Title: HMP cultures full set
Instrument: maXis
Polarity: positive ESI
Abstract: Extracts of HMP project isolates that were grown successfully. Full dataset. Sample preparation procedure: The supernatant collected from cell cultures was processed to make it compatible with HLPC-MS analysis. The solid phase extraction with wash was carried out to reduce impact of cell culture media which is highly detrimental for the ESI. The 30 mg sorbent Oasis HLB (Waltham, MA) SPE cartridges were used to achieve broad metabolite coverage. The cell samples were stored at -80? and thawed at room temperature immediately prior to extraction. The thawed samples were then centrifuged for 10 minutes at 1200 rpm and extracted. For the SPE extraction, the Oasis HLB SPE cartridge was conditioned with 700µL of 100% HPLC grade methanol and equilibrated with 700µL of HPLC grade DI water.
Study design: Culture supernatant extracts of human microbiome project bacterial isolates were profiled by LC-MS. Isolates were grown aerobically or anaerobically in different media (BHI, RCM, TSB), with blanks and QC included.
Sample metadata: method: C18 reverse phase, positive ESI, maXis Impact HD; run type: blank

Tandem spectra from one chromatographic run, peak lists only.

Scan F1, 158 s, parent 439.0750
(86.0454,47) (98.0050,4) (116.0070,33) (125.9871,6) (183.0551,63) (184.0591,7) (211.0373,100) (212.0410,8) (213.0505,7) (229.0391,37) (230.0432,4) (324.0673,63) (325.0708,9) (326.0460,43) (327.0498,8) (342.0684,4) (439.0757,88)

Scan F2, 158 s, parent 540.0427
(86.0458,17) (125.9860,6) (141.0270,9) (155.0367,11) (183.0168,7) (183.0551,15) (200.0371,57) (201.0381,7) (211.0375,9) (215.0303,100) (216.0319,10) (228.0208,17) (308.0455,8) (312.0362,6) (316.0315,7) (409.0424,6) (418.0362,6) (537.0374,7)

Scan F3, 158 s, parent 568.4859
(86.0457,29) (127.0178,30) (141.0269,19) (155.0004,48) (169.0098,14) (183.0182,10) (186.0280,100) (187.0290,10) (201.0211,34) (214.0106,33) (229.9975,45) (256.0004,9) (283.9826,58) (298.9516,10) (312.0001,21) (397.0123,19) (413.0180,35) (427.9289,10)

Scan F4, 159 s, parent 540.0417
(86.0456,24) (125.9865,6) (141.0284,5) (155.0365,10) (167.0320,5) (183.0187,6) (183.0559,15) (195.0119,6) (200.0374,38) (201.0229,9) (211.0384,9) (215.0300,100) (216.0305,8) (228.0212,13) (308.0413,8) (316.0311,7) (409.0406,5) (418.0324,6)

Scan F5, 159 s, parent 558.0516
(263.0063,30) (264.0106,4) (360.0119,100) (361.0141,20)

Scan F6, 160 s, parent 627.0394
(120.0145,9) (127.0180,14) (154.9990,25) (183.0544,5) (217.0225,17) (229.0383,60) (230.0413,7) (245.0054,10) (286.0328,17) (326.0456,5) (360.0114,5) (383.0373,100) (384.0409,25) (385.0419,5) (399.0029,6) (530.0345,6) (627.0381,96)

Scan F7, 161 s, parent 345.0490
(86.0454,37) (110.0099,100) (116.0059,45) (137.9930,11) (165.9742,10) (175.9883,6) (178.0403,19) (183.0571,9) (190.0411,8) (223.0428,43) (229.0394,67) (230.0384,7) (234.0075,7) (244.0048,7) (248.9750,6) (251.0227,80) (255.0398,6) (326.9322,7)

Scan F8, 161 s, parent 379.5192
(83.9944,27) (86.0462,16) (101.9963,45) (116.0055,18) (118.0210,81) (120.0150,40) (143.0426,79) (169.0462,20) (171.0233,56) (197.0282,20) (199.0058,27) (217.0235,100) (226.9898,54) (229.0040,38) (245.0046,52) (268.0298,65) (326.0127,18) (344.0088,88)

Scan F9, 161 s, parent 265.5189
(86.0453,93) (91.0020,9) (115.0253,7) (120.0139,26) (121.0190,16) (122.9845,8) (127.0184,48) (132.0308,9) (138.0023,17) (146.9721,7) (154.9999,100) (156.0018,10) (183.0540,11) (186.0099,18) (217.0235,13) (218.0084,9) (229.0347,11) (263.9921,26)

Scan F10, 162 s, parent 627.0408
(86.0457,9) (116.0062,11) (120.0145,9) (127.0172,19) (155.0006,29) (183.0552,10) (215.0296,6) (217.0236,14) (229.0385,53) (229.9992,5) (245.0019,7) (286.0330,19) (326.0417,6) (342.0675,15) (360.0127,10) (383.0381,59) (384.0389,12) (627.0394,100)

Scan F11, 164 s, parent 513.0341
(83.9948,6) (86.0459,4) (120.0154,13) (125.9874,5) (171.0605,28) (195.0139,5) (199.0056,5) (199.0424,16) (217.0233,12) (226.9878,9) (229.0383,5) (244.9906,100) (245.9930,11) (342.0131,10) (344.0128,7) (455.0419,9)

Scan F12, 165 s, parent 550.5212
(86.0456,11) (116.0068,9) (120.0152,8) (136.0027,34) (154.9995,23) (183.0548,13) (212.9790,12) (215.0321,8) (217.0229,17) (229.0394,16) (229.9979,100) (230.9951,10) (235.0266,19) (245.0022,16) (263.0074,10) (326.0452,20) (337.0566,14) (365.0364,23)

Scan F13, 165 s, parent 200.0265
(83.9956,4) (86.0444,9) (100.0173,3) (112.0497,13) (132.0325,5) (136.0403,7) (154.0419,65) (155.0457,5) (156.0584,4) (158.0275,3) (184.0420,3) (200.0255,100)

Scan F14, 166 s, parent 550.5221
(86.0465,22) (116.0056,15) (120.0148,18) (136.0036,23) (183.0554,14) (211.0393,20) (215.0274,19) (217.0229,22) (229.0385,76) (229.9975,92) (230.9830,35) (235.0256,13) (244.9908,37) (263.0062,21) (326.0457,100) (337.0520,13) (360.0125,13) (365.0414,19)

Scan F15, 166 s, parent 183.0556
(85.0153,11) (156.0572,100) (157.0600,12) (183.0553,34)

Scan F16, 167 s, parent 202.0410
(86.0454,88) (88.0521,5) (132.0322,100) (133.0366,18) (155.0470,11) (156.0506,15) (184.0404,4) (185.0388,4)

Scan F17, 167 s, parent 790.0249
(86.0452,12) (110.0108,10) (120.0132,13) (127.0184,10) (136.0044,26) (155.0005,26) (183.0545,12) (217.0231,18) (229.0395,61) (229.9981,11) (233.0101,10) (244.0064,11) (245.0041,24) (260.9942,8) (286.0350,17) (342.0118,9) (383.0421,32) (790.0241,100)

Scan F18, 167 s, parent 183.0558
(85.0163,17) (94.9633,5) (100.0201,7) (115.9703,5) (136.8800,6) (156.0571,100) (157.0630,9) (159.8996,4) (161.0183,10) (183.0567,42)

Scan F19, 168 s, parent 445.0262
(86.0456,8) (120.0153,11) (127.0183,11) (136.0034,100) (137.0063,8) (155.0006,17) (217.0236,18) (229.0398,52) (230.0417,8) (235.0267,62) (245.0074,17) (263.0075,19) (286.0363,13) (360.0121,6) (383.0399,55) (384.0446,12) (399.0066,32) (400.0106,8)

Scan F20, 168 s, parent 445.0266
(86.0459,7) (120.0162,7) (127.0176,14) (136.0036,100) (154.9995,16) (217.0239,26) (229.0397,71) (230.0412,8) (235.0258,75) (236.0300,10) (245.0052,27) (263.0080,23) (286.0339,14) (360.0143,6) (383.0412,66) (384.0438,15) (399.0051,40) (400.0099,8)

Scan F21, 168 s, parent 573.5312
(86.0459,7) (116.0080,5) (120.0159,6) (171.0609,17) (195.0149,8) (199.0430,14) (215.0296,6) (229.0402,7) (229.9963,9) (344.0112,4) (426.0069,8) (474.5116,100) (475.0122,68) (475.5133,18) (476.0203,5) (507.9946,4)

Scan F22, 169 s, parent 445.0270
(86.0459,9) (91.0010,7) (116.0079,10) (120.0160,18) (127.0166,15) (136.0032,100) (137.0085,8) (155.0013,19) (217.0245,24) (229.0411,47) (235.0260,60) (236.0317,7) (245.0049,17) (263.0081,19) (286.0329,16) (383.0389,48) (384.0476,8) (399.0031,33)

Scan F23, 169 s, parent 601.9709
(86.0447,16) (116.0080,46) (120.0149,80) (121.0172,13) (166.9950,40) (217.0249,95) (229.0399,26) (245.0089,47) (246.0119,17) (263.0071,15) (265.0227,28) (339.9656,86) (340.9707,13) (360.0150,100) (361.0160,23) (458.9808,70) (486.9632,38) (601.9753,15)

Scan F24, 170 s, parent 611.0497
(86.0466,12) (101.0134,6) (116.0085,5) (120.0156,5) (169.0469,16) (197.0285,12) (217.0263,5) (229.0412,13) (242.0294,4) (244.9911,100) (245.9942,9) (296.0501,13) (395.0714,8) (425.0573,5) (583.0386,14) (584.0422,4)

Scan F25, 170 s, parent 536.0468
(86.0461,8) (195.0169,5) (229.0399,31) (230.0435,5) (308.0090,7) (326.0474,100) (327.0517,16)

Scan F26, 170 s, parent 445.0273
(86.0455,45) (116.0093,17) (120.0188,22) (129.9796,13) (136.0039,100) (155.0038,14) (169.9754,15) (217.0255,19) (229.0386,87) (235.0281,71) (245.0069,36) (263.0068,24) (286.0285,12) (298.0272,11) (383.0408,69) (384.0360,12) (399.0039,34) (400.0137,12)

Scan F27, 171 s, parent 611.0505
(86.0453,23) (120.0167,26) (169.0477,30) (171.0613,29) (173.9788,29) (197.0287,28) (199.0079,17) (199.0436,52) (217.0244,19) (226.9890,21) (229.0407,23) (244.9925,100) (287.0081,26) (296.0550,21) (342.0116,25) (344.0138,54) (464.0613,18) (583.0386,31)

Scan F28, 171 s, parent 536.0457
(86.0488,9) (116.0058,4) (120.0122,4) (183.0556,5) (195.0145,5) (201.0238,5) (215.0318,9) (229.0404,37) (230.0439,8) (244.0019,7) (308.0130,5) (326.0468,100) (327.0483,17) (489.0331,4)

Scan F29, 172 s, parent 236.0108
(120.0159,100) (121.0202,7) (166.0014,81) (167.0033,15) (190.0284,6) (236.0113,5)

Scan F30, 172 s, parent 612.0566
(86.0461,22) (120.0165,37) (171.0612,41) (173.9762,64) (195.0145,18) (199.0067,23) (199.0426,78) (217.0243,32) (226.9911,20) (229.0398,22) (244.9949,46) (259.0271,20) (287.0115,47) (298.0647,36) (342.0164,31) (344.0126,100) (455.0397,20) (583.0409,45)

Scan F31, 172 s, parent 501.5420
(86.0461,88) (120.0150,28) (127.0188,24) (136.0050,70) (155.0044,19) (185.0706,59) (201.0232,11) (213.0515,47) (217.0270,20) (229.0391,100) (230.0446,15) (245.0035,25) (260.9935,11) (286.0368,33) (376.0386,15) (383.0417,61) (384.0403,14) (399.0038,22)

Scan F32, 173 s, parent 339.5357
(86.0458,18) (116.0080,59) (117.0217,6) (157.0090,7) (167.0329,6) (167.9948,9) (169.0009,6) (185.0126,26) (197.0042,7) (212.0117,100) (213.0167,25) (222.9761,13) (223.9771,7) (229.0404,10) (280.0438,16) (308.0283,7) (325.0417,18) (326.0467,12)

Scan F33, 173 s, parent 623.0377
(86.0457,11) (120.0174,6) (183.0568,6) (211.9978,23) (226.9897,6) (229.0408,100) (230.0450,10) (244.0079,6) (244.9999,5) (281.0106,18) (308.9921,12) (326.0485,11) (395.0013,18) (440.0339,10) (447.0093,6) (492.0054,6) (606.0214,25) (607.0198,9)

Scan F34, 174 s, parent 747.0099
(86.0471,17) (116.0073,13) (136.0038,12) (229.0416,11) (233.0135,100) (234.0142,12) (244.9931,7) (260.9943,40) (278.9973,8) (376.0041,89) (377.0090,18) (469.0168,30) (470.0212,7) (489.0345,7) (604.0178,24) (605.0218,7) (632.0013,32) (633.0045,14)

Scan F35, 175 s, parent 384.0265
(84.0324,11) (85.0145,15) (86.0452,16) (116.0085,13) (126.0228,16) (142.0188,7) (154.0092,13) (169.9955,7) (207.0113,25) (210.0233,7) (215.0292,50) (239.0202,23) (239.9983,6) (267.0021,100) (268.0050,18) (339.0552,9) (366.0316,6) (384.0214,12)

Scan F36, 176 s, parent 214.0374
(86.0459,5) (100.0206,4) (110.0355,2) (126.0603,10) (150.0505,3) (168.0531,52) (169.0550,3) (172.0428,4) (214.0377,100)

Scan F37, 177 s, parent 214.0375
(84.0331,2) (86.0474,3) (87.0518,2) (100.0201,3) (110.0362,3) (115.0149,3) (123.0136,2) (126.0630,10) (132.0377,2) (168.0529,43) (169.0557,5) (172.0451,11) (214.0378,100)

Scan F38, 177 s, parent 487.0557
(86.0453,15) (116.0102,9) (129.9948,14) (130.9984,13) (132.0110,39) (133.0111,12) (188.0487,48) (215.0330,100) (216.0394,18) (229.0210,15) (229.0412,22) (233.0262,11) (245.0472,27) (273.0281,50) (274.0286,18) (374.0270,45) (441.0718,12) (487.0551,78)

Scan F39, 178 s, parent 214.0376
(86.0471,2) (126.0609,11) (150.0503,5) (168.0530,39) (169.0568,4) (172.0471,16) (173.0484,2) (214.0377,100)

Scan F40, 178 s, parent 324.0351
(110.9919,3) (121.0084,4) (121.0378,2) (123.0275,4) (136.9989,6) (147.0010,3) (150.0076,4) (151.0087,10) (151.0451,9) (152.0155,5) (162.0116,3) (164.0170,2) (167.0334,4) (177.9825,3) (179.0283,30) (207.0121,14) (279.0566,3) (324.0342,100)

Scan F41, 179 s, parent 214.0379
(86.0467,2) (126.0617,9) (150.0498,4) (168.0531,41) (169.0555,3) (172.0462,12) (214.0377,100)

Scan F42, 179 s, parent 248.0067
(100.0194,3) (102.9988,3) (106.9914,4) (109.9999,4) (120.0173,3) (127.9952,3) (130.9805,5) (143.0100,3) (144.0072,6) (148.9830,3) (160.0299,20) (161.0335,4) (184.0197,5) (202.0229,38) (203.0258,6) (206.0149,20) (207.0161,3) (248.0065,100)

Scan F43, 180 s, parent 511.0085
(129.9968,35) (227.0056,77) (228.0082,11) (229.0420,18) (230.0433,4) (254.9887,100) (255.9906,20) (282.9697,50) (283.9734,8) (379.9772,5)

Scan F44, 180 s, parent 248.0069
(100.0205,2) (102.9973,2) (106.9911,2) (110.0002,3) (120.0148,4) (127.9958,3) (130.9806,3) (144.0066,3) (148.9830,3) (160.0313,14) (161.0329,2) (184.0188,3) (202.0225,37) (203.0251,5) (206.0164,16) (207.0178,2) (246.1221,6) (248.0070,100)

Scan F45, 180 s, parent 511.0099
(129.9968,42) (131.0003,5) (227.0060,68) (228.0094,12) (229.0408,20) (254.9887,100) (255.9880,18) (282.9687,49) (283.9701,10) (379.9725,6)

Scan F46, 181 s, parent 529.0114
(129.9966,45) (131.0036,4) (157.9792,5) (227.0064,84) (228.0062,15) (229.0430,25) (230.0428,5) (254.9879,100) (255.9919,19) (282.9698,57) (283.9716,8) (379.9776,14)

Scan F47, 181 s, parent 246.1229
(86.0468,1) (88.0249,3) (91.0030,1) (103.9877,1) (106.0304,2) (120.0194,1) (127.9943,1) (130.9834,2) (135.0195,1) (160.0323,5) (181.0072,2) (184.0226,3) (202.0218,6) (204.9147,1) (205.0357,1) (206.0166,5) (237.9539,1) (246.1228,100)

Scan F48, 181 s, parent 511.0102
(86.0459,4) (116.0061,6) (120.0125,8) (129.9954,31) (215.0362,5) (227.0057,64) (228.0120,11) (229.0416,22) (245.0082,4) (254.9885,100) (255.9899,10) (282.9708,38) (283.9717,7) (294.9852,5) (364.0089,4) (379.9774,16)

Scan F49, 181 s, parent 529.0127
(102.0002,5) (116.0086,7) (120.0207,5) (127.0188,6) (129.9955,26) (155.0015,7) (157.9808,7) (227.0069,90) (228.0095,10) (229.0433,55) (254.9876,100) (255.9910,20) (282.9693,39) (283.9725,20) (302.0011,7) (379.9753,14) (431.9670,6) (510.9997,5)

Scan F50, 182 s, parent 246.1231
(79.0087,6) (86.0462,6) (88.0224,10) (91.0018,7) (106.0281,12) (120.0167,12) (121.0029,6) (129.0001,7) (130.9785,6) (153.0266,7) (156.0037,13) (160.0234,8) (181.0068,6) (184.0212,6) (202.0223,7) (228.1175,11) (229.0050,6) (246.1223,100)

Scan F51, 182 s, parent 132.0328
(86.0471,100) (113.9041,11) (132.0333,28)

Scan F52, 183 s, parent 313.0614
(86.0484,9) (112.0511,7) (126.0611,17) (154.0435,19) (168.0537,91) (169.0595,4) (196.0362,19) (225.0887,5) (271.0714,11) (313.0611,100)

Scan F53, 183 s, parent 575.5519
(98.0416,22) (101.0148,34) (116.0077,20) (120.0188,33) (183.0560,25) (197.0690,23) (215.0362,21) (225.0513,32) (226.9901,51) (229.0424,45) (245.0058,19) (326.0122,19) (326.0622,19) (342.0156,20) (344.0162,100) (358.0376,19) (474.5186,36) (475.0219,38)

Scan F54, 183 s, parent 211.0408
(84.9880,2) (86.0252,3) (86.0469,15) (98.0059,13) (123.0513,5) (127.0039,4) (129.9972,3) (153.9958,13) (168.0450,2) (176.9370,5) (183.0591,9) (187.9847,4) (199.9892,3) (211.0402,100)

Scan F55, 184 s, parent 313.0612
(84.0324,10) (86.0390,14) (100.0202,14) (110.0130,12) (112.0498,13) (120.0150,10) (126.0614,37) (154.0462,63) (155.0429,13) (168.0522,68) (182.0357,16) (196.0381,20) (213.1094,13) (214.0340,10) (267.0135,10) (292.9781,15) (293.9853,10) (313.0599,100)

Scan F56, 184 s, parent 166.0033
(84.9107,7) (102.9955,7) (120.0175,100) (121.0193,12) (130.9766,6) (143.9214,5) (166.0016,15)

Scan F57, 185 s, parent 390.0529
(86.0462,7) (116.9986,5) (120.0181,15) (132.0116,18) (188.0499,61) (189.0560,14) (245.0466,18) (273.0270,32) (277.0201,100) (278.0230,19) (390.0516,59)

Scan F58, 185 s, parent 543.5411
(84.0323,13) (86.0462,16) (116.0083,100) (119.9931,10) (120.0174,13) (215.0278,10) (217.0017,9) (229.0458,18) (230.0065,11) (233.0242,24) (252.9364,9) (254.9928,10) (261.0083,10) (272.9669,9) (364.9822,16) (496.0143,9) (507.0097,11) (541.9684,9)

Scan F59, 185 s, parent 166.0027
(84.9103,9) (91.0041,6) (102.9981,8) (105.0166,5) (118.0425,4) (119.9867,5) (120.0177,100) (121.0202,7) (125.9115,4) (130.9811,12) (131.9781,4) (132.9937,5) (139.0508,9) (140.0487,6) (146.9706,5) (148.9534,5) (155.9481,5) (166.0059,24)

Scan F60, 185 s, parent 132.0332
(86.0475,100) (87.0488,9) (103.9866,6) (132.0311,29)

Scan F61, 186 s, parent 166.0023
(84.9107,16) (102.9981,13) (120.0175,100) (121.0202,5) (125.9208,5) (139.0533,6) (148.9843,5) (166.0022,43)

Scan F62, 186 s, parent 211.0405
(86.0465,11) (98.0053,4) (114.0314,6) (123.0160,7) (128.9185,5) (130.9180,6) (136.9987,5) (137.8997,5) (138.0565,10) (149.8610,5) (155.0049,7) (161.9228,7) (165.0428,5) (168.8638,6) (183.0511,8) (190.8720,6) (205.9425,6) (211.0385,100)

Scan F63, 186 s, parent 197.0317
(86.0466,9) (98.0060,17) (98.9466,9) (100.0227,7) (109.0373,4) (113.0111,9) (115.9004,17) (124.0464,19) (125.0466,8) (126.0132,10) (142.0698,6) (152.0130,8) (153.9970,13) (169.0495,30) (182.0082,7) (197.0326,100)

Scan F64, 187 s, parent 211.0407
(80.0013,8) (83.9235,8) (86.0113,5) (86.0474,11) (88.9917,5) (121.0369,8) (124.9093,6) (138.0560,6) (153.9949,6) (156.9729,8) (164.0219,6) (167.0674,5) (182.0216,11) (183.0568,9) (184.9697,5) (187.9545,6) (191.9735,5) (211.0408,100)

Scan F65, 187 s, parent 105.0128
(76.9906,6) (79.0086,23) (102.9999,16) (105.0137,100)

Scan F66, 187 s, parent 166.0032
(84.9119,13) (85.0286,5) (106.0140,4) (106.9911,5) (120.0171,100) (120.9152,6) (121.0232,5) (123.9462,6) (139.0453,4) (142.9770,5) (143.9317,7) (148.9799,8) (149.0292,7) (150.8845,5) (161.9282,4) (166.0025,52)

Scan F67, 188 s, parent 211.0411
(85.0158,5) (86.0477,13) (93.0101,6) (95.0366,4) (96.0247,4) (98.0055,7) (125.9202,3) (133.0327,6) (155.0689,4) (164.0253,4) (182.0270,8) (183.0536,10) (184.0649,3) (184.9331,3) (186.9073,5) (192.0198,5) (194.9798,4) (211.0400,100)

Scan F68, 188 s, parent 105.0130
(79.0096,16) (102.9980,21) (105.0128,100)

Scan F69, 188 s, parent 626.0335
(116.0106,16) (159.9708,16) (177.9725,79) (178.9757,8) (183.0592,38) (187.9515,18) (205.9545,52) (211.0415,51) (229.0426,10) (273.0036,100) (274.0074,15) (300.9844,38) (301.9859,9) (326.0512,65) (327.0557,7) (397.9940,50) (398.9938,18) (511.0234,12)

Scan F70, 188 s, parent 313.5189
(86.0481,22) (116.0087,77) (159.9691,24) (177.9718,100) (178.9743,7) (183.0499,8) (186.0084,7) (187.9559,18) (188.9527,8) (201.8985,7) (205.9556,36) (211.0274,6) (230.9730,7) (273.0031,90) (273.9969,14) (300.9871,83) (301.9879,10) (305.9745,6)

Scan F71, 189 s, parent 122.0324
(79.0087,7) (105.0124,100) (106.0175,11) (122.0304,16)

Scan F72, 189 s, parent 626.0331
(116.0103,14) (159.9691,11) (177.9732,37) (183.0578,28) (187.9533,14) (205.9551,31) (211.0416,86) (229.0432,18) (273.0035,76) (274.0077,10) (300.9871,65) (301.9898,12) (326.0505,100) (327.0554,12) (397.9937,74) (398.9920,18) (483.0433,8) (511.0268,17)

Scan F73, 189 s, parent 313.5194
(86.0481,16) (109.0431,8) (116.0097,66) (117.0120,15) (121.0405,9) (131.9871,10) (159.9718,26) (177.9735,100) (178.9743,19) (204.9710,11) (205.9541,23) (206.9562,13) (264.0052,9) (273.0039,72) (274.0033,10) (277.0833,12) (300.9886,58) (301.9909,18)

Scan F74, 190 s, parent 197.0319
(83.0391,14) (98.0114,11) (121.0392,11) (123.0313,10) (124.0411,9) (136.0052,21) (136.8820,6) (149.9496,6) (153.0519,10) (153.9990,16) (154.8525,10) (155.0014,6) (158.0052,13) (160.9724,13) (169.0459,31) (183.9125,9) (193.9851,9) (197.0313,100)
